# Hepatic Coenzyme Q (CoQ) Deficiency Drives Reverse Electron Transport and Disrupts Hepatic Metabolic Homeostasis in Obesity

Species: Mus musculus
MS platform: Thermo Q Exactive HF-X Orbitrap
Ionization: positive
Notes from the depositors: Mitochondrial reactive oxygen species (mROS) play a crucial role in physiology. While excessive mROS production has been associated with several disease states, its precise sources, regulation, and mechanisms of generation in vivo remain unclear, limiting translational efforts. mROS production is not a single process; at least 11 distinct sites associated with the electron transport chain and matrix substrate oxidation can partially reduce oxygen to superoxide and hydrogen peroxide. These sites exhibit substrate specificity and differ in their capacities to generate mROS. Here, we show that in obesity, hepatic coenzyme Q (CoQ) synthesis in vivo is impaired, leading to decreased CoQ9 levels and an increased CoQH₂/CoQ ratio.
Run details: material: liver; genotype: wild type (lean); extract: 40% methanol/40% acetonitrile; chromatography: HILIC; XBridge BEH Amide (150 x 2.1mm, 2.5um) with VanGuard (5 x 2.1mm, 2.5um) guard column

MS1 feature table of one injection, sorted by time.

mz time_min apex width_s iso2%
214.059 8.06 1.7e5 12 -
276.192 8.06 6.4e4 8 -
113.071 8.06 5.6e4 12 -
115.087 8.06 4.6e4 13 -
168.946 8.08 9.4e4 23 -
350.897 8.08 2.9e4 19 -
250.892 8.08 1.9e4 22 -
138.968 8.10 1.0e5 39 -
125.108 8.10 2.2e4 198 -
177.025 8.12 7.4e4 13 -
116.071 8.12 5.9e4 11 -
87.056 8.12 4.0e4 14 -
98.061 8.12 3.4e4 7 -
133.061 8.15 2.2e5 15 -
786.165 8.15 1.6e5 7 -
134.081 8.15 7.0e4 7 -
308.098 8.15 5.0e4 9 -
348.090 8.15 4.9e4 9 -
199.007 8.15 2.2e4 12 -
326.108 8.17 9.0e4 11 -
274.910 8.17 6.9e4 20 -
357.213 8.17 6.7e4 23 -
370.072 8.17 2.8e4 8 -
340.882 8.17 2.4e4 16 -
301.115 8.17 2.2e4 6 -
414.131 8.17 2.1e4 6 -
260.074 8.17 1.8e4 12 -
202.922 8.20 1.2e5 22 -
340.161 8.20 5.2e4 16 -
198.038 8.20 4.7e4 7 -
334.865 8.20 2.5e4 19 -
374.858 8.20 2.4e4 18 -
158.045 8.20 2.1e4 8 -
344.880 8.20 1.9e4 15 -
296.918 8.20 1.8e4 22 -
174.082 8.22 1.3e5 62 -
244.932 8.22 7.9e4 23 -
162.929 8.22 7.6e4 23 -
310.904 8.22 5.6e4 20 -
302.974 8.22 4.9e4 22 -
326.935 8.22 3.7e4 19 -
368.946 8.22 2.3e4 16 -
175.072 8.24 2.0e5 7 -
309.129 8.24 8.4e4 7 -
177.139 8.26 1.2e5 538 -
441.156 8.26 6.8e4 9 -
371.114 8.26 6.6e4 8 -
157.061 8.26 3.6e4 20 -
300.126 8.26 3.5e4 435 -
250.111 8.26 3.3e4 5 -
331.111 8.26 3.2e4 7 -
298.097 8.26 2.2e4 7 -
193.131 8.26 2.1e4 84 -
258.110 8.29 2.3e5 7 -
155.043 8.29 2.1e5 17 -
172.072 8.29 2.0e5 5 -
383.042 8.29 1.9e5 5 -
401.215 8.29 1.2e5 5 -
339.078 8.29 1.1e5 5 -
320.171 8.29 1.0e5 5 -
207.990 8.29 7.1e4 9 -
405.024 8.29 4.9e4 5 -
552.077 8.29 4.7e4 5 -
375.099 8.29 4.1e4 15 -
263.038 8.29 3.8e4 7 -
90.064 8.29 3.6e4 310 -
204.018 8.29 3.3e4 8 -
302.206 8.29 3.2e4 16 -
269.150 8.29 2.4e4 9 -
229.981 8.29 2.3e4 5 -
346.233 8.29 2.2e4 61 -
402.098 8.29 1.9e4 7 -
359.125 8.31 1.6e5 13 -
355.043 8.31 1.5e5 5 -
280.092 8.31 1.4e5 8 -
333.061 8.31 1.3e5 5 -
268.011 8.31 1.1e5 8 -
169.059 8.31 1.1e5 8 -
377.025 8.31 1.0e5 5 -
152.032 8.31 1.0e5 7 -
247.982 8.31 9.6e4 8 -
666.133 8.31 9.6e4 5 -
289.993 8.31 8.8e4 8 -
249.016 8.31 8.7e4 8 -
430.162 8.31 8.6e4 11 -
365.106 8.31 8.4e4 9 -
246.029 8.31 7.8e4 7 -
364.129 8.31 7.6e4 5 -
399.007 8.31 6.3e4 5 -
268.996 8.31 6.2e4 5 -
149.058 8.31 5.8e4 7 -
141.998 8.31 4.1e4 56 -
189.010 8.31 3.3e4 55 -
131.034 8.31 3.1e4 5 -
245.045 8.31 2.8e4 5 -
229.119 8.31 2.7e4 11 -
184.091 8.31 2.5e4 19 -
241.156 8.31 2.5e4 57 -
395.196 8.31 2.3e4 16 -
446.136 8.31 2.2e4 11 -
254.976 8.31 2.0e4 15 -
330.098 8.31 2.0e4 9 -
172.989 8.31 1.9e4 33 -
146.948 8.31 1.8e4 49 -
312.117 8.33 1.2e5 6 -
253.999 8.33 1.0e5 9 -
313.954 8.33 5.3e4 9 -
144.951 8.33 3.9e4 41 -
161.092 8.33 3.8e4 4 -
347.102 8.33 3.2e4 5 -
381.080 8.33 3.0e4 9 -
329.985 8.33 2.9e4 9 -
242.064 8.33 2.8e4 5 -
226.000 8.33 2.2e4 7 -
178.123 8.35 1.6e5 134 -
371.228 8.35 6.0e4 48 -
319.971 8.35 4.2e4 9 -
257.100 8.35 3.4e4 35 -
353.946 8.35 3.4e4 8 -
197.165 8.35 3.3e4 472 -
241.050 8.35 3.1e4 49 -
221.139 8.35 2.3e4 108 -
195.173 8.35 2.1e4 190 -
147.013 8.35 1.9e4 76 -
376.197 8.37 9.4e4 5 -
179.995 8.37 4.0e4 62 -
136.074 8.37 3.4e4 66 -
162.969 8.37 2.6e4 47 -
178.993 8.39 1.6e5 7 -
210.089 8.39 1.0e5 7 -
254.979 8.39 4.4e4 7 -
240.967 8.39 4.3e4 7 -
214.003 8.39 4.1e4 7 -
164.007 8.39 3.3e4 76 -
306.939 8.39 3.0e4 8 -
360.149 8.39 2.8e4 12 -
256.965 8.39 2.7e4 46 -
351.100 8.39 2.1e4 64 -
246.080 8.39 1.8e4 11 -
200.975 8.41 9.0e4 7 -
158.973 8.41 7.2e4 62 -
185.022 8.41 5.4e4 56 -
276.961 8.41 4.0e4 8 -
368.946 8.41 2.7e4 30 -
162.006 8.41 2.4e4 53 -
234.951 8.41 2.4e4 7 -
235.985 8.41 2.3e4 7 -
99.979 8.41 2.3e4 35 -
184.046 8.41 2.1e4 49 -
194.118 8.44 1.8e5 212 -
205.053 8.44 1.0e5 5 -
112.979 8.44 7.4e4 65 -
233.114 8.44 7.4e4 5 -
292.139 8.44 5.0e4 5 -
338.968 8.44 4.0e4 31 -
231.084 8.44 2.7e4 65 -
181.982 8.44 2.5e4 47 -
293.103 8.44 2.3e4 31 -
215.126 8.44 2.3e4 80 -
180.150 8.44 2.0e4 54 -
129.053 8.46 5.0e4 33 -
416.868 8.46 2.7e4 16 -
116.107 8.46 2.2e4 82 -
374.130 8.46 1.9e4 12 -
198.989 8.48 1.3e5 39 -
204.940 8.48 1.2e5 33 -
320.171 8.48 1.0e5 5 -
222.005 8.48 9.4e4 62 -
338.145 8.48 7.6e4 6 -
302.974 8.48 7.1e4 31 -
144.928 8.48 6.6e4 33 -
274.911 8.48 6.4e4 27 -
156.102 8.48 4.2e4 8 -
234.918 8.50 1.7e5 33 -
138.968 8.50 1.6e5 49 -
220.971 8.50 1.5e5 33 -
202.922 8.50 1.5e5 31 -
244.932 8.50 1.1e5 31 -
168.946 8.50 1.1e5 31 -
268.894 8.50 7.7e4 31 -
310.904 8.50 6.9e4 31 -
286.943 8.50 5.7e4 35 -
340.883 8.50 3.1e4 15 -
156.979 8.50 2.6e4 47 -
374.858 8.50 2.6e4 12 -
144.064 8.50 2.4e4 29 -
334.865 8.50 2.4e4 30 -
308.886 8.50 2.4e4 29 -
344.880 8.50 2.4e4 31 -
392.907 8.50 2.4e4 29 -
102.969 8.50 2.3e4 45 -
246.098 8.50 2.1e4 5 -
378.960 8.50 2.1e4 30 -
178.961 8.50 2.0e4 27 -
226.988 8.50 1.8e4 29 -
296.918 8.50 1.8e4 26 -
201.027 8.53 4.7e4 51 -
176.023 8.53 4.4e4 42 -
326.935 8.53 4.2e4 33 -
344.985 8.53 3.7e4 31 -
